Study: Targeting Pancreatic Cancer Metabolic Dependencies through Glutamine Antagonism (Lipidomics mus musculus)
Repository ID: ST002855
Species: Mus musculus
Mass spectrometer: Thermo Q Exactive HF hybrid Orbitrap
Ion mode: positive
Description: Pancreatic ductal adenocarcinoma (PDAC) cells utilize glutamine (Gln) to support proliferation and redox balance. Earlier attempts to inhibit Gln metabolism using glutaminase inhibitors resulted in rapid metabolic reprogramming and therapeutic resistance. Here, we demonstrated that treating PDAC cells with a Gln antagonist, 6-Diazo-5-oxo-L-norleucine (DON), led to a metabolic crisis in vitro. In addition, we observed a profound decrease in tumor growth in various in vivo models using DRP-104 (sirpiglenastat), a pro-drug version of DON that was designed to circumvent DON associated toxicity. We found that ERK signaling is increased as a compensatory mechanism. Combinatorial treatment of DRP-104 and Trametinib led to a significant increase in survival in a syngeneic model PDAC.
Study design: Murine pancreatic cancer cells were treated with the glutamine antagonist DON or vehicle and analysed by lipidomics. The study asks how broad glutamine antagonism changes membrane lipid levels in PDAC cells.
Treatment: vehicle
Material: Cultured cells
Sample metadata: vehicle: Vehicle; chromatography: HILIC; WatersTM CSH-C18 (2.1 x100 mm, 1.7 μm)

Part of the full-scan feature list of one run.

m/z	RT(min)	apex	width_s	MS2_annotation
452.3213	0.14	1.3e6	30
406.2069	0.16	2.0e6	18
478.2642	0.16	1.3e6	7
399.3467	0.16	1.3e6	28
442.3012	0.16	7.2e5	23
410.2382	0.16	4.9e5	18
532.3114	0.16	4.7e5	6
464.2486	0.16	3.8e5	6
448.2179	0.16	3.5e5	6
477.2438	0.16	2.4e5	5
402.2695	0.16	2.4e5	8
501.2437	0.16	2.2e5	6
489.1494	0.16	2.1e5	6
351.2502	0.16	2.0e5	14
450.2332	0.19	7.6e7	8
455.1879	0.19	2.7e7	6
433.2067	0.19	1.7e7	8
419.3156	0.19	2.0e6	44	C26H43O4+
491.2595	0.19	1.9e6	15
389.1802	0.19	1.5e6	18
464.2122	0.19	5.4e5	6
471.1622	0.19	4.3e5	7
484.1941	0.19	3.9e5	6
354.2485	0.19	2.6e5	8
454.2640	0.19	2.5e5	14
411.1623	0.19	2.4e5	14
492.2794	0.19	2.2e5	7
383.2039	0.67	2.8e5	37
403.2328	0.94	1.4e6	5
425.2147	0.94	6.7e5	5
361.2220	0.94	2.3e5	5
713.0679	1.16	3.2e5	5
711.0709	1.16	2.6e5	5
455.1887	1.26	1.4e6	10
545.0186	1.26	2.8e5	4
383.2041	1.26	2.8e5	10
463.0152	1.26	2.4e5	4
504.0783	1.26	2.4e5	4
359.2404	1.26	2.3e5	8
586.0815	1.26	2.1e5	4
